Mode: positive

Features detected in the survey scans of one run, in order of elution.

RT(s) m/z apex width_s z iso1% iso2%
899 464.424 8.9e0 4 - - -
899 494.463 2.2e1 4 - - -
900 113.965 1.8e1 8 - - -
900 528.441 1.2e1 4 - - -
900 700.669 1.0e1 4 - - -
900 550.518 2.8e1 7 - - -
900 604.578 2.7e1 9 - - -
900 618.587 2.4e1 8 - - -
900 576.552 2.2e1 7 - - -
900 137.966 1.1e1 4 - - -
900 509.495 1.0e1 6 - - -
901 453.779 2.8e1 10 - - -
901 520.481 2.1e1 10 - - -
901 562.525 2.1e1 3 - - -
901 646.629 1.7e1 10 - - -
901 606.586 2.6e1 4 - - -
901 526.523 2.0e1 8 - - -
901 567.550 1.8e1 3 - - -
901 146.984 1.7e1 5 - - -
901 601.516 1.4e1 5 - - -
901 424.368 1.1e1 3 - - -
901 700.669 1.0e1 4 - - -
902 622.618 2.6e1 9 - - -
902 621.618 1.8e1 5 - - -
902 537.532 1.4e1 7 - - -
902 508.481 2.8e1 12 - - -
902 546.501 2.4e1 4 - - -
902 608.618 2.4e1 6 - - -
902 535.498 1.5e1 5 - - -
902 113.517 1.2e1 6 - - -
902 689.678 9.1e0 4 - - -
903 357.271 1.3e1 6 - - -
903 185.985 1.2e1 8 - - -
903 245.882 4.4e1 11 - - -
903 256.915 2.5e1 5 - - -
903 658.616 1.9e1 8 - - -
903 555.547 1.2e1 9 - - -
904 336.316 2.5e1 4 - - -
904 512.514 2.5e1 5 - - -
904 101.966 2.2e1 5 - - -
904 542.214 1.8e1 4 - - -
904 494.812 1.7e1 7 - - -
904 560.507 1.7e1 5 - - -
904 466.261 1.4e1 3 - - -
904 616.569 2.1e1 5 - - -
904 544.481 1.0e1 5 - - -
904 110.935 9.1e0 5 - - -
905 142.990 4.8e1 25 - - -
905 245.885 4.5e1 5 - - -
905 540.546 2.6e1 5 - - -
905 596.611 2.3e1 7 - - -
905 605.573 1.9e1 4 - - -
905 558.499 1.3e1 4 - - -
905 620.594 2.7e1 4 - - -
905 554.568 2.6e1 7 - - -
905 618.580 2.5e1 2 - - -
905 399.322 1.4e1 4 - - -
905 575.526 1.3e1 5 - - -
906 101.010 3.2e1 12 - - -
906 603.559 1.4e1 6 - - -
906 523.246 1.0e1 6 - - -
906 117.961 2.6e1 8 - - -
906 610.621 2.5e1 4 - - -
906 543.198 2.5e1 8 - - -
906 523.487 2.3e1 4 - - -
906 241.885 2.2e1 5 - - -
906 672.620 1.9e1 7 - - -
906 113.521 1.4e1 5 - - -
906 102.093 1.4e1 5 - - -
906 690.682 1.1e1 4 - - -
906 112.087 8.6e0 6 - - -
907 536.520 4.3e1 10 - - -
907 146.985 2.6e1 4 - - -
907 571.478 1.9e1 4 - - -
907 661.645 1.6e1 4 - - -
907 573.496 1.4e1 3 - - -
907 589.542 1.4e1 6 - - -
907 124.966 1.3e1 3 - - -
907 201.977 1.1e1 5 - - -
907 468.271 6.1e0 3 - - -
907 534.503 2.8e1 12 - - -
907 650.639 2.6e1 3 - - -
907 562.537 2.4e1 6 - - -
907 629.560 1.5e1 4 - - -
907 561.525 1.4e1 3 - - -
907 111.280 1.0e1 9 - - -
907 682.618 1.0e1 4 - - -
908 182.967 5.4e1 4 1 23 -
908 566.560 4.6e1 10 - - -
908 302.979 2.6e1 9 - - -
908 638.630 1.9e1 4 - - -
908 563.523 1.8e1 5 - - -
908 635.638 1.6e1 5 - - -
908 207.015 9.1e0 4 - - -
908 588.541 2.2e1 4 - - -
908 167.992 2.0e1 4 - - -
908 454.433 1.3e1 5 - - -
909 165.990 4.4e1 8 - - -
909 552.546 3.5e1 5 - - -
909 496.478 3.1e1 7 - - -
